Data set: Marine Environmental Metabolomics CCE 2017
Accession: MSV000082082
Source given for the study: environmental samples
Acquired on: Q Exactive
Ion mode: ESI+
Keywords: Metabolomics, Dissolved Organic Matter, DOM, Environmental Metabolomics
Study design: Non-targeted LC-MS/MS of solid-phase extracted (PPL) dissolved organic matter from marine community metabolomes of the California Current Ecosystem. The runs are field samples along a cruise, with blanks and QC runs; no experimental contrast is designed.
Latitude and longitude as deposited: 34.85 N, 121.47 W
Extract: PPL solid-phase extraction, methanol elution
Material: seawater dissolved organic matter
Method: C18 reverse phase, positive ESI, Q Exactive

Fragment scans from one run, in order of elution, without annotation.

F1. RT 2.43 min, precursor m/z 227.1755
79.0545 3
83.0493 1
93.0699 2
95.0490 1
96.0808 18
97.0649 1
99.0440 1
107.0855 1
109.0648 1
113.1075 3
114.0915 13
115.0750 1
119.0855 1
121.0647 1
123.0805 1
124.0757 2
125.0601 1
135.0805 2
138.0913 1
139.0754 1
149.0594 1
163.0754 3
165.0907 1
167.0700 2
168.0653 1
181.0856 3
181.0974 1
182.0813 1
182.1166 1
191.0703 1
209.0811 2
209.0973 1
209.1306 1
209.1650 21
210.0756 1
227.1756 100

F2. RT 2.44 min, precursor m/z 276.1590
85.0286 2
120.0809 1
121.1015 1
150.0915 2
158.0604 1
216.1027 1
216.1390 1
230.1185 1
230.1543 1
232.1342 1
258.0863 1
258.1159 1
258.1487 4
259.1075 1
276.1597 100

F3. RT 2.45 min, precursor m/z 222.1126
147.0679 13
148.0756 4
161.0838 8
176.1071 65
178.1227 3
194.1170 3
204.0635 3
204.1021 88
204.1403 2
222.1127 100

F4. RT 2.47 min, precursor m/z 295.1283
86.0965 5
107.0857 2
119.0856 2
124.0756 2
131.0857 2
133.1012 2
143.0856 2
145.1012 2
147.0802 2
159.0805 2
175.0750 2
177.0908 1
185.0964 1
187.0749 1
188.1073 2
189.0900 2
192.1022 2
206.1171 2
215.0820 2
231.0654 2
231.1136 35
232.0960 3
233.0953 2
233.1310 3
234.1130 2
249.1232 10
250.1073 3
251.1389 2
259.1071 9
260.0914 2
263.1037 2
277.0821 4
277.1178 50
277.1516 4
278.1025 4
295.1286 100

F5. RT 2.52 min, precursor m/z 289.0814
88.0757 2
155.1179 13
184.0755 9
188.0707 6
227.0819 17
245.0924 4
271.0712 100
289.0818 90

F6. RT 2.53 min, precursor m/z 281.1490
109.0649 1
120.0810 2
123.0798 1
124.0759 2
161.0963 2
166.0867 2
173.0966 1
175.0753 2
176.1072 1
189.0909 1
190.0863 1
192.1020 2
193.0996 2
195.1136 3
196.1204 2
208.1340 2
217.0866 2
217.1339 2
218.1185 2
219.1502 2
220.0976 2
220.1334 2
221.0959 2
227.1182 3
235.1082 3
235.1455 2
236.0928 1
236.1291 1
237.1230 2
245.1289 24
263.0652 1
263.1031 7
263.1391 26
264.0868 2
264.1227 3
281.1499 100

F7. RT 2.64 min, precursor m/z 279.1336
95.0492 1
105.0700 1
119.0857 1
143.0857 1
145.1010 2
147.1169 1
159.0809 2
161.0961 1
163.0869 11
173.0959 1
187.0756 1
187.1114 1
189.0908 1
190.0870 1
190.1234 1
191.0820 1
215.0704 1
215.1063 1
216.1023 2
217.0992 3
217.1343 6
218.1177 1
219.1139 2
220.0970 1
233.0808 1
233.1308 7
234.1125 2
235.1446 2
243.1123 3
244.0979 1
247.1078 3
261.0874 5
261.1235 23
261.1618 2
262.1073 3
279.1347 100

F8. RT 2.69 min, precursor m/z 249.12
127.0754 5
160.0760 2
187.1161 2
188.0934 4
203.1196 9
204.1026 2
216.0896 5
231.0757 3
231.1132 90
231.1472 6
232.0965 2
249.1239 100

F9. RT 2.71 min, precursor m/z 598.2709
110.0602 7
124.0758 22
125.0598 23
142.0865 37
152.0708 2
166.0865 4
184.0970 100
216.1234 9

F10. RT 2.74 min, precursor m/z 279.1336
98.0605 1
105.0700 1
109.0649 2
119.0858 2
122.0717 2
124.0758 4
131.0858 2
145.1015 2
159.0808 2
161.0967 1
163.0751 1
163.0870 4
165.1142 2
173.0960 3
179.0822 2
187.1119 2
190.1232 2
205.0859 1
216.1024 4
217.0979 2
217.1352 3
218.1188 2
219.1138 2
233.0809 2
233.1318 5
234.1128 3
235.1456 2
243.1123 4
244.0963 2
247.1081 16
261.0872 4
261.1236 27
261.1599 4
262.1071 5
262.1442 2
279.1353 100

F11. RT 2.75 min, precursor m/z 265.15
192.1027 3
201.1050 4
203.1187 7
204.1021 2
205.0983 2
219.1157 8
220.0954 2
221.1290 12
229.0975 59
229.1311 3
234.0758 3
247.1080 100
247.1445 17
248.0919 14
248.1287 3

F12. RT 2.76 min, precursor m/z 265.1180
86.0966 2
119.0858 2
131.0857 2
136.0759 2
145.0649 2
145.1014 2
159.0810 2
173.0965 2
174.0916 1
176.1072 2
177.0915 1
188.0932 2
192.1021 3
201.1053 3
202.0869 1
203.1186 6
204.1019 2
205.0981 1
206.0814 2
206.1179 1
219.1163 6
220.0961 3
220.1338 1
221.1289 12
229.0977 33
229.1316 3
230.0815 2
234.0759 3
247.0684 2
247.1080 67
247.1444 19
248.0920 8
248.1274 4
265.1188 100

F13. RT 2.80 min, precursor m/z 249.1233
158.0967 2
188.0945 3
203.1190 7
214.0865 2
216.0896 7
231.1131 100
232.0968 4
249.1236 71

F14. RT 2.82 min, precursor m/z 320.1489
96.0808 3
168.1019 1
202.1226 7
202.1589 4
212.1436 1
228.1391 1
230.1171 2
230.1541 63
240.1383 5
246.1488 4
248.1284 2
256.1330 3
258.1487 27
276.1589 11
302.1136 9
302.1427 3
302.1761 1
320.1495 100

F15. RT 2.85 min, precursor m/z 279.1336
105.0700 1
119.0858 2
124.0757 2
135.0804 1
136.0759 1
137.0963 3
143.0836 2
145.1013 2
159.0806 2
159.1168 1
161.0962 2
173.0967 2
187.0746 1
189.0911 1
190.1227 2
191.0706 1
191.1057 2
215.0700 2
215.1182 2
216.1028 3
217.1355 2
218.1173 2
219.1160 2
233.0813 2
233.1304 5
234.1136 2
235.1068 1
235.1444 3
243.1139 7
244.0961 1
247.1083 2
261.0876 4
261.1236 36
261.1593 3
262.1074 4
279.1342 100

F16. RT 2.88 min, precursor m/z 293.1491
95.0493 1
131.0858 1
136.0752 1
157.1008 1
159.0805 1
159.1168 1
173.0956 2
187.1106 1
201.0893 2
203.1549 3
204.1021 1
205.0990 4
206.1182 11
215.1206 1
229.0831 2
229.1338 2
230.1181 1
231.1124 1
231.1495 11
240.0660 2
243.1130 3
247.1048 3
247.1456 6
248.1285 2
249.1239 1
249.1598 5
257.0946 2
257.1281 2
258.0759 1
258.1126 2
261.1224 4
275.1023 8
275.1388 25
276.0872 1
276.1230 3
293.1500 100

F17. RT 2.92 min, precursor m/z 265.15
105.0700 3
107.0858 3
110.0602 3
119.0857 3
120.0808 53
124.0758 4
131.0858 3
137.0836 5
138.1027 3
145.1011 4
159.0802 5
173.0942 5
173.1080 3
174.0788 16
174.0918 4
175.0873 11
176.1070 6
177.0897 4
191.1197 11
192.1020 4
192.1390 4
201.1059 5
202.0868 5
203.1184 28
219.1147 31
219.1499 13
220.0971 5
221.1292 5
229.0970 7
229.1344 15
237.1237 47
247.0691 4
247.1080 100
247.1442 67
248.0909 5
248.1279 7

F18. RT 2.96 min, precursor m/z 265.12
103.0542 2
107.0854 2
119.0856 3
120.0809 100
131.0858 3
138.1023 5
145.1010 3
149.0962 3
159.0807 3
159.1170 3
161.0712 3
161.0963 3
174.0915 4
176.1075 4
177.0897 3
201.0911 3
202.0864 3
202.1231 3
203.1195 5
203.1553 3
204.1036 3
205.0858 2
206.1175 4
219.1135 7
219.1503 19
220.0967 5
221.1293 4
229.1340 22
233.1288 2
237.1236 4
247.0701 3
247.1079 25
247.1445 86
248.0911 3
248.1272 6
265.1193 74

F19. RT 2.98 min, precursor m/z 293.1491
124.0759 3
127.0505 3
131.0854 2
136.0759 5
147.0805 1
153.1028 2
157.1015 2
159.0801 2
159.1172 2
161.0965 2
173.0959 2
175.0755 2
187.0749 2
190.0869 2
201.0898 3
202.1251 2
204.0481 4
215.1211 2
229.0876 2
230.0814 1
231.1130 5
231.1503 2
233.1324 2
243.1127 2
247.0995 2
247.1050 2
247.1459 6
249.1599 3
257.1270 2
258.1125 2
261.1235 5
275.1024 8
275.1388 29
276.0869 2
276.1232 3
293.1501 100

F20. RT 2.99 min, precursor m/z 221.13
105.0710 2
119.0858 3
147.0807 3
160.0998 3
161.0966 2
175.0746 4
175.1237 7
176.1069 2
188.0947 5
203.0828 3
203.1182 100
221.1289 96

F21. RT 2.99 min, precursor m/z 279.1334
105.0701 2
124.0761 2
135.0807 2
138.0551 3
145.1010 3
147.0807 3
159.0805 3
159.1171 2
161.0963 3
173.0959 4
175.0758 2
177.0912 2
187.0744 3
187.1118 2
189.0910 2
191.1068 3
205.0861 2
215.0712 2
215.1069 3
216.1027 3
217.1356 3
218.1180 3
219.1172 4
233.0805 3
233.1317 7
234.1119 5
235.1446 4
243.1152 7
244.0977 3
247.1078 3
261.0498 3
261.0851 4
261.1233 33
261.1596 7
262.1074 6
279.1343 100

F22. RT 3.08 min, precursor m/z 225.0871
93.0701 4
95.0494 4
105.0700 5
107.0856 5
109.0650 5
119.0858 5
121.0648 4
123.0555 3
123.0807 4
124.0759 10
133.0652 4
133.0764 3
133.1015 4
136.0763 3
137.0603 3
137.0964 7
138.0914 5
147.0807 3
151.0757 4
161.0598 3
161.0716 15
161.0966 6
164.0709 34
165.0913 7
179.0701 6
179.0833 13
179.1049 6
180.0892 4
180.1026 8
181.0760 12
189.0660 3
207.0773 50
207.1175 10
208.0606 4
208.0975 5
225.0881 100

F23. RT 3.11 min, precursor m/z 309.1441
97.0650 5
124.0757 4
134.0603 5
135.0555 4
147.0807 4
151.0620 4
157.1017 4
159.0810 4
160.0760 12
162.0918 10
173.0961 4
177.1035 8
180.1022 6
189.0906 4
202.1231 15
203.1051 6
204.1383 5
217.0844 6
218.1183 9
219.1510 5
230.1181 20
245.0819 5
245.1263 6
246.1131 5
247.1446 33
248.1285 12
263.0989 5
263.1384 13
264.1234 5
265.1548 61
273.1203 9
291.0956 13
291.1332 40
291.1703 5
292.1181 9
309.1442 100

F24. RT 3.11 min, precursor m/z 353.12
109.0649 4
119.0857 4
157.1013 4
159.0807 4
173.0959 6
185.0965 4
187.0758 4
189.0909 4
199.1118 4
201.0904 4
201.1037 4
203.1064 4
215.1067 6
219.1136 100
229.0861 5
229.1211 4
243.1007 7
246.1128 4
247.0942 4
261.1105 6
271.0975 8
271.1338 4
274.1092 4
275.0978 4
289.1092 11
289.1464 4
290.1033 4
291.1320 4
293.1085 4
299.0930 4
307.1226 9
307.1640 4
317.1086 10
335.1216 27
335.1600 19
336.1078 5

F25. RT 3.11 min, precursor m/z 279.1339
105.0698 2
110.0601 2
119.0857 3
124.0761 4
131.0857 3
143.0855 2
145.1014 4
147.0919 49
159.0813 4
159.1170 3
161.0963 3
163.0755 3
173.0964 4
176.1070 2
177.0906 3
187.0745 4
187.1109 4
188.1077 3
189.0913 3
205.0863 3
215.1076 4
216.1020 4
218.1181 5
219.1136 3
233.0821 4
233.1326 8
234.1129 6
235.1446 4
243.1129 7
244.0969 3
247.1091 4
261.0878 5
261.1236 34
261.1596 5
262.1075 10
279.1342 100

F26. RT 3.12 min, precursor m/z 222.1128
119.0501 2
136.0763 2
148.0766 2
160.0766 2
161.0840 6
176.0721 2
176.1072 32
178.0867 2
189.0791 2
194.1181 6
204.0659 5
204.1023 82
204.1391 7
205.0979 3
222.1128 100

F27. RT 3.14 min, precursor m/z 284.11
93.0700 2
105.0700 3
107.0857 14
119.0859 2
121.1012 2
123.0803 3
124.0756 2
131.0856 2
133.0648 5
133.1013 3
147.0806 2
149.0965 2
151.0756 10
164.0708 2
164.1067 3
170.0930 2
175.0758 2
176.1070 3
177.0914 2
178.0865 3
192.1019 22
194.1179 4
202.0873 2
206.0819 3
220.0969 11
221.0813 2
222.1132 2
224.0900 3
238.1076 26
248.0554 2
248.0925 6
248.1307 4
266.1024 100
266.1458 9
266.1777 4
284.1127 35

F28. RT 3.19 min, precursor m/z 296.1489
91.0544 2
93.0699 2
105.0700 5
111.0807 2
124.0759 2
132.0809 5
133.0651 3
149.0964 16
160.0754 3
161.0962 2
165.0913 16
176.1071 3
178.0862 5
190.1224 5
191.1067 10
192.1022 9
204.1011 3
206.1180 3
208.1336 12
222.1127 3
223.1334 3
232.0969 5
232.1328 4
234.1119 3
238.1079 10
250.1079 14
250.1441 29
251.1474 8
254.1404 3
260.0914 2
260.1268 2
278.0656 2
278.1026 13
278.1392 7
278.1755 5
296.1498 100

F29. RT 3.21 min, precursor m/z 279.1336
124.0759 2
145.1011 2
147.0919 100
188.0930 2
203.1185 7
216.1023 2
233.1286 5
234.1120 4
247.1080 17
261.0867 2
261.1231 12
261.1590 3
262.1074 4
279.1340 44

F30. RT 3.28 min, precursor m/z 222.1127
147.0682 4
148.0757 3
175.0630 4
176.0707 6
176.1069 12
176.1420 3
194.1176 5
204.0654 4
204.1022 100
204.1389 6
222.1132 65

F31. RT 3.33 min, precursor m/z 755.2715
80.0499 4
81.0338 29
84.0447 4
85.0286 14
96.0446 3
97.0286 11
98.0601 5
99.0442 5
106.0654 5
108.0445 13
109.0286 77
110.0601 4
122.0602 4
126.0552 36
127.0392 41
138.0551 41
145.0497 5
150.0552 71
168.0658 78
169.0501 6
186.0765 6
187.0604 32
204.0866 7
205.0712 14
210.0765 100
228.0866 11
229.0709 4
235.0609 3
246.0975 16
266.1382 3
295.0809 9
312.1442 9
313.1476 3
354.1205 5
447.3492 3
450.1607 13

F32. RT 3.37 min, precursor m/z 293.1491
122.0601 3
124.0758 4
136.0756 3
138.0551 5
138.0914 6
139.0863 3
145.1012 2
150.0916 8
159.1169 3
162.0919 3
173.0961 2
176.1071 3
187.1114 3
201.0894 3
202.1237 4
220.1348 3
229.0838 3
229.1351 15
230.1178 5
230.1420 5
231.1502 6
233.1301 9
234.1126 4
247.0987 3
247.1442 10
248.1279 3
249.1606 3
257.1278 7
258.1127 12
261.1230 4
264.1227 5
275.1034 7
275.1391 81
275.1728 3
276.1223 12
293.1499 100

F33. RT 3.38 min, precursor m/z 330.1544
75.0443 12
81.0701 4
82.0290 5
91.0544 4
93.0700 64
95.0493 4
100.0394 43
107.0859 3
111.0804 9
118.0499 11
121.1013 44
137.0601 3
139.1120 3
146.0449 26
149.0964 7
151.0759 3
164.0556 100
167.0701 3
177.0917 3
182.0817 4
193.0861 3
196.1693 5
197.1731 14
231.1020 3
249.1127 4
266.1058 4
267.1241 3
277.1072 6
294.1007 4
294.1353 3
295.0808 4
295.1174 9
298.1841 10
312.1082 4
312.1447 6
313.1262 5

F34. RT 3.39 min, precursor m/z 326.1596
82.0653 2
88.0394 24
94.0652 10
95.0856 12
102.0550 4
108.0809 2
119.0856 3
126.0550 6
140.0707 10
141.0909 2
145.1013 2
148.1121 2
152.0706 2
161.0961 2
166.0864 5
173.0962 2
186.0762 7
188.1070 3
191.1068 4
212.0918 5
216.1386 6
234.1489 8
244.1332 3
262.1436 6
280.1541 98
308.1132 2
308.1490 8
326.1600 100

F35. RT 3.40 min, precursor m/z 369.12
111.0443 49
157.1013 34
159.0805 34
173.0964 50
175.0753 33
189.0910 41
199.1122 40
201.0913 43
203.1063 47
213.0915 35
215.1070 55
217.0861 43
219.1008 31
227.1072 41
231.1019 61
241.0863 37
241.1225 41
243.1014 40
245.0801 40
245.1161 42
259.0960 58
259.1339 31
261.1100 32
269.1155 40
277.1085 42
287.0919 61
287.1280 66
305.1027 97
305.1397 47
315.1234 46
323.1149 60
333.0988 66
333.1359 59
351.1121 100
351.1512 63
369.1185 95

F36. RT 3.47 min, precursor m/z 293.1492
105.0700 2
119.0859 2
120.0806 2
124.0761 3
136.0758 3
138.0914 2
145.1012 3
152.0709 3
159.0810 2
159.1168 3
173.0963 3
174.0915 3
175.0993 7
187.0751 2
187.1116 2
201.0886 3
201.1259 2
229.0837 3
229.1236 2
230.0823 2
230.1183 2
231.1512 3
232.1340 2
233.1320 3
247.0984 2
247.1437 8
248.1283 15
249.1604 4
257.1279 5
258.1123 3
261.1241 4
275.1019 6
275.1389 35
276.0869 2
276.1234 5
293.1501 100

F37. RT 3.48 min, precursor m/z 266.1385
98.0966 3
110.0602 2
124.0760 2
152.1437 2
154.1229 15
164.0709 1
176.1069 4
178.0868 2
180.1388 8
188.1077 2
192.1021 2
194.1177 10
198.1488 6
202.0872 3
202.1223 4
204.1014 3
204.1393 2
206.0804 4
206.1182 2
220.0969 6
220.1326 4
220.1705 2
221.1297 2
222.1150 3
230.0814 2
230.1178 20
230.1375 3
234.1136 2
238.1081 1
248.0553 2
248.0924 10
248.1286 42
248.1657 2
248.2004 3
249.1275 2
266.1392 100

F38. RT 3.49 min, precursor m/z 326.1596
80.0499 4
88.0394 19
94.0652 6
95.0856 8
102.0551 5
119.0854 3
126.0552 8
140.0708 6
145.1015 3
152.0706 5
161.0964 4
166.0867 5
173.0963 5
175.1116 3
186.0766 4
191.1070 6
202.1224 4
203.1070 4
212.0918 5
216.1383 5
220.0973 4
220.1325 4
234.1129 5
234.1490 5
248.0911 3
248.1281 6
262.1088 7
262.1442 10
266.1389 14
280.1195 7
280.1542 62
290.1035 8
290.1396 6
308.1137 19
308.1496 20
326.1606 100

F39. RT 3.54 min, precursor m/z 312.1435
80.0497 8
88.0395 6
95.0857 7
123.0806 6
124.0760 8
126.0551 9
133.1015 7
138.0917 11
140.1072 11
152.0708 8
159.1163 5
161.0964 11
175.1122 7
193.1223 9
198.0764 6
202.1221 9
203.1072 9
206.1171 8
220.0970 8
220.1334 13
230.1166 10
234.1124 12
248.0933 11
248.1285 30
250.1078 5
252.1245 7
262.1075 6
266.1035 8
266.1388 42
276.0873 12
276.1234 20
280.1185 8
294.0975 27
294.1339 44
294.1700 5
312.1448 100

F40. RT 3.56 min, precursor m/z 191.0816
145.1014 2
147.0555 64
173.0712 16
191.0819 100
